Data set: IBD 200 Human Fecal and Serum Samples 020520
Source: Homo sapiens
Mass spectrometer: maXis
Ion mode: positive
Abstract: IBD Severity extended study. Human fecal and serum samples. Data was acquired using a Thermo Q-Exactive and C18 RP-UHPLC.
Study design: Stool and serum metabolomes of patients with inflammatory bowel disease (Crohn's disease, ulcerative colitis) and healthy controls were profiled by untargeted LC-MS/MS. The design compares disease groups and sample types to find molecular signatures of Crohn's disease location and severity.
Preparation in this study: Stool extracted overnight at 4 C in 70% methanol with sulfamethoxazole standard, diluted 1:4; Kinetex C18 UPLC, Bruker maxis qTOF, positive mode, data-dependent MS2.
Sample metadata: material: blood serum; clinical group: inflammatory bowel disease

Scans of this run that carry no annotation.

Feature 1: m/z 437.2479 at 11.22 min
64.976|228
124.086|367
163.077|323
191.066|319
194.063|244
295.151|288
307.143|288
349.169|248
377.203|240
435.214|999

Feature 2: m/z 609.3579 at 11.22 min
195.094|778
221.113|999
283.258|628
527.252|548
607.341|734

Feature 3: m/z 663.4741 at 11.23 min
181.083|42
311.286|87
439.197|229
440.201|97
495.261|999
496.263|286
497.264|42
551.322|832
552.327|331
553.325|48
607.387|521
608.384|215

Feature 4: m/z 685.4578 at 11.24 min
685.428|999

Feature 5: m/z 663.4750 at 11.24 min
311.294|46
439.199|276
440.205|74
495.260|999
496.263|347
497.269|88
551.322|706
552.325|372
553.331|57
607.383|590
608.384|215
609.393|52

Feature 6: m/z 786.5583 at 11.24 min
122.096|117
124.086|999
125.089|89
495.262|136
551.324|227
552.325|119
607.387|412
608.389|134
663.445|451
664.446|223
665.450|66

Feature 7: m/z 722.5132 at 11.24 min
495.265|65
551.324|120
607.383|132
608.386|66
663.445|94
685.428|999
686.431|316

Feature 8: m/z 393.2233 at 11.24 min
223.093|242
277.136|242
279.156|281
291.157|272
325.214|251
337.161|242
347.177|344
391.203|999

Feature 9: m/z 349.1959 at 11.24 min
123.040|470
181.083|500
233.113|688
293.139|999
294.130|543
347.143|413
347.172|956

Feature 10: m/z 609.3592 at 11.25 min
193.083|496
267.117|510
305.163|446
307.150|553
354.328|460
551.335|640
606.431|525
607.314|999

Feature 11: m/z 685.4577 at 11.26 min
685.427|999

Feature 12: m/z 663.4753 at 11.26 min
439.199|230
440.202|64
495.262|999
496.263|245
497.271|58
551.321|794
552.326|337
553.326|41
607.382|509
608.387|161
609.386|45

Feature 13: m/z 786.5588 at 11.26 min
122.095|180
124.086|999
125.088|66
495.260|107
551.321|246
552.325|70
607.384|350
608.387|152
609.391|54
663.447|394
664.446|178
665.448|61

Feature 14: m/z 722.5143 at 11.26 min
495.260|55
551.323|91
552.324|41
607.383|129
608.386|46
663.444|106
664.448|41
685.427|999
686.431|295

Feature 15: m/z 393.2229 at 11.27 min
138.018|282
205.084|304
245.057|230
291.154|249
375.216|238
391.201|999

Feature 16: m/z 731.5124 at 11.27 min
69.044|80
685.430|41
686.428|601
687.434|999
688.436|230

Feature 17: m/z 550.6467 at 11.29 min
106.955|662
127.060|613
158.961|584
211.090|712
265.103|771
298.344|682
337.120|712
481.261|999
547.278|732
548.607|643

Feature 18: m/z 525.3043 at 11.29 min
104.994|103
123.040|116
177.091|184
237.111|170
323.146|111
373.118|106
507.413|111
511.133|99
522.590|999
523.265|480
523.604|476

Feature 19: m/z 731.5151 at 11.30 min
104.991|49
216.916|45
389.273|57
648.362|44
665.502|75
685.447|54
686.433|498
687.432|999
688.436|242
698.439|43
729.311|55
729.380|66

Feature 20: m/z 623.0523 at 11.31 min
226.976|113
311.143|104
331.946|127
351.962|125
393.963|158
395.953|99
415.964|139
455.981|152
467.219|104
477.981|316
539.995|999
540.994|101
558.008|347
563.093|113

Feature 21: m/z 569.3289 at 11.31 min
158.963|339
181.082|339
251.126|289
279.122|298
283.113|330
284.293|298
312.151|316
351.190|275
425.214|330
435.200|280
447.104|270
565.607|289
567.290|999

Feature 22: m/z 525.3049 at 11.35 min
125.019|144
152.045|178
179.065|136
181.082|199
271.117|136
288.121|121
391.206|126
467.266|138
494.758|119
522.585|999
523.230|157
523.262|199
523.592|341

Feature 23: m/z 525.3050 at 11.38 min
209.112|137
251.127|99
267.117|93
273.119|101
277.143|124
309.148|93
465.232|112
522.589|999
523.219|172
523.263|311
523.590|321

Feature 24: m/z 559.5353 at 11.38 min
237.107|548
282.316|865
557.426|827
557.483|999

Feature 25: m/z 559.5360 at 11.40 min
221.112|900
249.105|999
251.124|828
272.960|814
557.416|928

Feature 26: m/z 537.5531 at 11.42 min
281.294|155
282.276|999
283.279|223
299.303|154

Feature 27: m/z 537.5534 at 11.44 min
281.291|157
282.276|999
283.279|173
299.304|160

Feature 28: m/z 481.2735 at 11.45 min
123.040|362
163.068|321
179.065|420
180.103|316
221.115|280
265.113|262
309.121|298
479.238|999

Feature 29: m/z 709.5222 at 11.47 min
90.977|68
145.021|49
281.144|57
409.212|55
437.199|59
457.122|44
641.500|999
642.506|386
643.517|142
707.156|109

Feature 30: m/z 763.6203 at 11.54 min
64.976|77
194.994|83
249.077|100
267.091|74
433.289|481
434.295|380
435.296|98
601.477|999
602.476|553
603.478|309
604.489|79
641.496|131
747.560|93
761.539|84

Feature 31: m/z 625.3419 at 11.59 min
123.039|55
393.968|55
477.978|42
540.005|77
558.001|58
622.019|999
623.028|245

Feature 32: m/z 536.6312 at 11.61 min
137.054|101
181.084|125
193.077|172
195.094|83
263.121|92
267.157|103
281.293|220
282.275|999
283.279|237
295.110|111
299.297|405
335.087|98
477.242|88
479.238|90

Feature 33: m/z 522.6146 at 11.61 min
237.104|999
263.119|744
309.113|825
465.232|686
519.335|999

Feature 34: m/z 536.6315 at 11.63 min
281.290|265
282.275|999
283.279|255
284.286|114
284.330|200
293.163|97
294.090|78
299.303|183
300.304|74
309.161|87
327.173|83
533.262|108
533.327|100

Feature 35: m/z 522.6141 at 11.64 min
123.040|716
137.058|700
191.024|503
251.118|456
262.150|629
278.132|566
295.157|653
391.208|527
405.217|598
437.192|740
507.411|480
519.246|810
519.401|464
520.250|999

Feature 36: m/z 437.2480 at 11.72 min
133.096|265
209.074|554
211.093|420
223.090|293
239.189|477
349.161|383
375.137|277
377.227|338
435.215|999

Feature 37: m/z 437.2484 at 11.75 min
178.998|322
179.102|336
181.973|259
265.090|286
267.116|500
273.140|281
277.128|281
321.179|277
377.227|313
435.194|999

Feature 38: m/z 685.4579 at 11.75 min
221.115|545
431.082|518
443.167|536
683.365|599
683.520|999

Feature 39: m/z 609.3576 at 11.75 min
137.055|348
277.134|321
546.311|258
607.311|999

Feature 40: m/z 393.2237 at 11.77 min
237.107|166
307.147|168
335.184|151
336.147|180
374.031|197
391.200|999

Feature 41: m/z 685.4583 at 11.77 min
197.077|640
221.118|504
237.112|683
251.119|598
450.180|529
682.355|589
683.311|999
683.391|487
683.609|717

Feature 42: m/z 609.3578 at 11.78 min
123.036|286
135.119|217
177.086|275
295.147|237
363.193|244
607.310|999

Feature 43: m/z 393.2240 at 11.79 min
123.039|210
137.053|207
167.991|172
191.100|190
195.097|313
198.186|193
221.109|283
237.103|193
277.093|216
291.152|242
335.173|166
391.202|999

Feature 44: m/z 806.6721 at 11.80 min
123.044|895
393.208|865
432.072|999

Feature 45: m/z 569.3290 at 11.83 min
123.040|768
197.077|280
249.139|266
265.100|315
277.140|311
283.280|289
407.207|266
515.526|253
566.301|275
567.282|999
567.388|266

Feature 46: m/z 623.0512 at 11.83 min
107.967|197
123.039|178
239.086|166
270.972|166
311.288|201
337.198|164
340.352|154
351.170|185
393.957|248
415.958|246
477.992|225
539.994|999
558.009|503
621.403|199

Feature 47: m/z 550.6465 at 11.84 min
122.054|438
209.074|596
237.102|625
266.283|474
279.120|453
291.159|503
298.340|999
481.258|891
547.367|977
548.269|525

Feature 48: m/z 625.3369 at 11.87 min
393.965|47
477.975|50
539.998|172
558.006|123
622.019|999
622.414|46
623.021|266
623.318|59

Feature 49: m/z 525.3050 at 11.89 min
193.084|103
209.081|155
283.111|107
522.588|999
523.268|330
523.589|309

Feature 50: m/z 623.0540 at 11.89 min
193.121|127
351.954|177
393.962|166
415.963|470
475.989|285
477.981|433
539.926|175
539.995|999
541.001|283
558.000|526
621.349|149
621.401|196

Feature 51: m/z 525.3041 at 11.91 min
123.041|96
178.089|87
181.082|95
195.098|178
237.116|199
251.120|111
522.590|999
523.224|178
523.267|414
523.598|320

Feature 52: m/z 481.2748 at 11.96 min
121.059|273
123.040|240
179.064|339
183.062|258
195.099|299
207.098|266
209.077|413
237.104|295
251.125|376
253.098|247
271.113|291
323.143|243
407.202|243
479.239|999

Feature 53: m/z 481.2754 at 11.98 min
132.985|305
161.016|281
169.043|347
181.080|368
209.113|235
237.104|400
249.109|301
266.104|359
267.128|256
277.136|293
295.146|363
425.217|260
479.197|376
479.239|999

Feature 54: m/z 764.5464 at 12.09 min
131.084|65
164.007|140
226.949|118
433.291|277
434.295|174
601.477|609
602.482|364
603.491|118
622.478|72
623.496|999
624.496|445
625.500|146
747.541|72
762.493|77

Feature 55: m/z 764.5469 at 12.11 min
120.965|52
164.006|79
216.921|72
226.948|62
239.234|62
354.279|46
433.295|98
601.479|156
602.475|101
621.479|66
623.494|999
624.498|374
625.500|95

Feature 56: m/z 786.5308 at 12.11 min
120.966|157
164.007|562
226.950|173
415.223|95
623.491|172
624.520|93
645.471|999
646.482|450
649.513|473
723.527|129
743.452|551
744.448|305
745.452|101
784.483|190

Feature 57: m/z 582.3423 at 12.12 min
180.091|284
216.918|475
226.951|999
373.017|308
378.821|318
557.303|367
565.981|284
579.322|431
580.339|318
580.657|372

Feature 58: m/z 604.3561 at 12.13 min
158.966|209
200.948|620
226.948|999
336.921|238
381.021|153
414.096|156
581.303|263
600.971|219
601.323|530
601.484|739
601.663|382
601.990|209
602.479|554

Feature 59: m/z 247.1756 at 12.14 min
83.058|62
107.059|106
124.086|999
125.088|51
148.085|162
165.109|41

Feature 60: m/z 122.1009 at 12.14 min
77.038|177
78.032|78
79.054|357
80.049|78
91.052|69
92.050|75
95.048|77
105.045|81
106.064|999
107.071|266
120.079|336
